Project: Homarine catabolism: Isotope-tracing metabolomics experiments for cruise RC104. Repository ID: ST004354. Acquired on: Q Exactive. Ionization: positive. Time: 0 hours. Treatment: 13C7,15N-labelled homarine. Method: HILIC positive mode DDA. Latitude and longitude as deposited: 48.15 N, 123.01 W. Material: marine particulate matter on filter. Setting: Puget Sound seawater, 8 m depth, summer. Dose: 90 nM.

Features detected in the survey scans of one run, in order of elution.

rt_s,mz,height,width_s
1395,503.9109,2.0e4,28
1395,167.0430,1.9e4,54
1395,319.1144,1.9e4,23
1395,544.9375,1.5e4,70
1395,101.0349,1.2e4,36
1395,134.0124,1.2e4,18
1395,558.9173,1.0e4,11
1395,164.6118,1.0e4,8
1395,100.0414,9.7e3,10
1397,156.9825,4.1e4,16
1397,101.9845,4.0e4,201
1397,222.0572,3.7e4,65
1397,105.0447,1.4e4,19
1397,201.0011,1.3e4,37
1397,123.0551,1.2e4,25
1397,238.0347,1.0e4,30
1397,84.0185,9.3e3,13
1397,327.0007,9.0e3,34
1397,268.0262,8.5e3,12
1398,167.0613,1.4e4,82
1398,96.0448,1.3e4,27
1398,65.0117,7.8e3,8
1400,159.0302,2.8e4,14
1400,99.9877,1.5e4,79
1400,157.0306,1.4e4,61
1400,226.0239,1.4e4,58
1401,203.9932,4.5e4,234
1401,270.0107,4.2e4,70
1401,142.0017,3.6e4,28
1401,218.0027,1.9e4,18
1401,415.9812,1.5e4,33
1401,206.9338,1.3e4,63
1401,199.1691,1.1e4,123
1401,180.9974,1.0e4,8
1401,88.1126,1.0e4,10
1401,240.0139,1.0e4,35
1401,163.0293,8.2e3,13
1402,114.9555,3.3e4,55
1402,345.9414,2.4e4,45
1402,397.9706,2.3e4,67
1402,242.9957,1.2e4,10
1402,175.0535,8.1e3,7
1402,96.0560,7.2e3,10
1404,159.0076,4.7e4,53
1404,99.9709,2.6e4,56
1404,126.0349,2.3e4,47
1404,329.9639,1.8e4,57
1404,184.0316,1.6e4,60
1404,315.0034,1.4e4,37
1404,115.0117,1.2e4,19
1404,353.9807,1.0e4,49
1404,244.0234,9.6e3,11
1404,240.9854,8.4e3,17
1404,223.0501,8.3e3,29
1405,198.0092,4.5e4,29
1405,186.0358,3.1e4,49
1405,153.0327,1.7e4,58
1407,603.8935,1.6e4,43
1407,392.2871,1.5e4,27
1407,75.0941,1.3e4,40
1407,257.9619,1.3e4,30
1407,285.9741,1.2e4,59
1407,92.5415,1.0e4,7
1407,127.0420,8.6e3,18
1408,145.0276,3.9e4,53
1408,156.9827,3.7e4,10
1408,352.9798,3.0e4,59
1408,226.0340,1.4e4,48
1408,642.8869,1.1e4,29
1408,138.9687,1.0e4,13
1408,257.1527,1.0e4,33
1410,166.0717,4.4e4,7
1410,126.0204,1.6e4,49
1410,300.9652,1.3e4,8
1410,663.8606,1.3e4,10
1410,144.0428,1.2e4,21
1410,136.9964,1.1e4,34
1410,66.0345,8.7e3,20
1410,223.0963,8.5e3,10
1410,123.7000,8.5e3,11
1410,268.0262,7.4e3,13
1411,236.0737,3.0e4,65
1411,184.0749,2.8e4,71
1411,523.8950,1.8e4,14
1411,165.0508,1.8e4,73
1411,502.9143,1.7e4,61
1411,74.0328,1.5e4,56
1411,115.5573,1.4e4,23
1411,233.1212,1.1e4,26
1412,99.5315,4.3e4,23
1412,331.0104,2.4e4,62
1412,178.0228,1.9e4,48
1412,203.0064,1.6e4,69
1412,183.0806,1.6e4,69
1412,127.0172,1.6e4,76
1412,135.9996,1.3e4,40
1412,518.8919,1.2e4,13
1412,153.0505,1.2e4,11
1412,175.9898,1.2e4,59
1412,291.9815,1.1e4,32
1412,253.9521,9.2e3,50
1412,177.0545,7.9e3,10
1412,226.0528,7.1e3,7
1414,125.0709,2.9e4,36
1414,167.0126,1.6e4,28
1414,497.9179,1.5e4,82
1414,224.0548,1.4e4,59
1414,60.0644,1.1e4,36
1414,144.0333,1.1e4,41
1415,166.0718,4.7e4,6
1415,121.0189,1.2e4,24
1415,83.0860,9.6e3,8
1416,233.9802,3.5e4,92
1416,182.0339,3.3e4,22
1416,140.0148,2.2e4,69
1416,198.0116,1.6e4,37
1416,150.9763,1.4e4,49
1416,114.1046,1.4e4,63
1416,232.1130,1.3e4,33
1416,122.0714,1.2e4,7
1416,543.9410,1.2e4,11
1416,83.5396,7.6e3,9
1416,123.6772,7.2e3,18
1418,104.9081,3.2e4,49
1418,123.0151,1.6e4,32
1418,186.0541,1.4e4,52
1419,156.9824,4.0e4,19
1419,105.0448,1.5e4,24
1419,191.9570,1.2e4,56
1419,228.2320,1.2e4,45
1419,228.1050,1.0e4,14
1419,271.9734,9.7e3,18
1419,359.1382,8.8e3,18
1421,134.9988,4.5e4,41
1421,92.0373,3.1e4,23
1421,123.3942,2.3e4,26
1421,247.9602,1.8e4,124
1421,177.0261,1.6e4,46
1421,88.1126,1.4e4,27
1421,223.0580,1.1e4,12
1421,180.9974,1.0e4,14
1421,202.0395,9.7e3,12
1421,336.1223,9.5e3,14
1421,290.9975,8.4e3,42
1421,274.9976,7.5e3,10
1422,130.9328,4.1e4,59
1422,216.0052,3.0e4,46
1422,137.9801,1.6e4,25
1422,134.9634,1.4e4,33
1422,69.0454,1.4e4,77
1422,115.0117,7.8e3,11
1424,288.9999,2.8e4,59
1424,137.0500,1.4e4,30
1424,112.0997,1.3e4,34
1424,89.0602,1.2e4,26
1424,308.9901,1.1e4,11
1424,101.0382,1.1e4,28
1424,525.8926,1.0e4,28
1424,187.1263,9.6e3,15
1424,219.9706,9.3e3,26
1424,197.0167,8.8e3,19
1425,183.0781,2.9e4,74
1425,144.0517,2.9e4,98
1425,201.0205,2.1e4,57
1425,89.0795,1.6e4,41
1425,98.9891,1.1e4,38
1425,305.9614,1.0e4,13
1425,245.0103,9.8e3,56
1425,330.9647,7.2e3,8
1425,116.0821,7.0e3,9
1426,145.9342,2.2e4,84
1426,74.5311,1.6e4,22
1426,319.1150,1.5e4,16
1426,142.0973,1.2e4,8
1426,125.0821,1.1e4,16
1427,159.0302,4.1e4,17
1427,289.9839,2.5e4,45
1427,160.0621,1.1e4,9
1427,242.9955,1.1e4,27
1429,140.0667,4.7e4,73
1429,144.0309,3.9e4,58
1429,83.0176,2.3e4,24
1429,161.0131,1.5e4,18
1429,123.0152,1.5e4,13
1429,240.9854,1.2e4,20
1429,177.0544,1.1e4,8
1429,138.9687,9.9e3,19
1430,156.9826,3.5e4,18
1430,307.9559,2.5e4,36
1430,156.1494,2.4e4,96
1430,214.9711,1.6e4,33
1430,155.0664,1.3e4,15
1430,95.0859,9.4e3,10
1430,214.0314,8.6e3,33
1432,165.0638,4.8e4,17
1432,134.0124,1.7e4,19
1432,268.9768,1.4e4,53
1432,202.0046,1.3e4,32
1432,226.0529,1.0e4,15
1433,239.9846,4.2e4,272
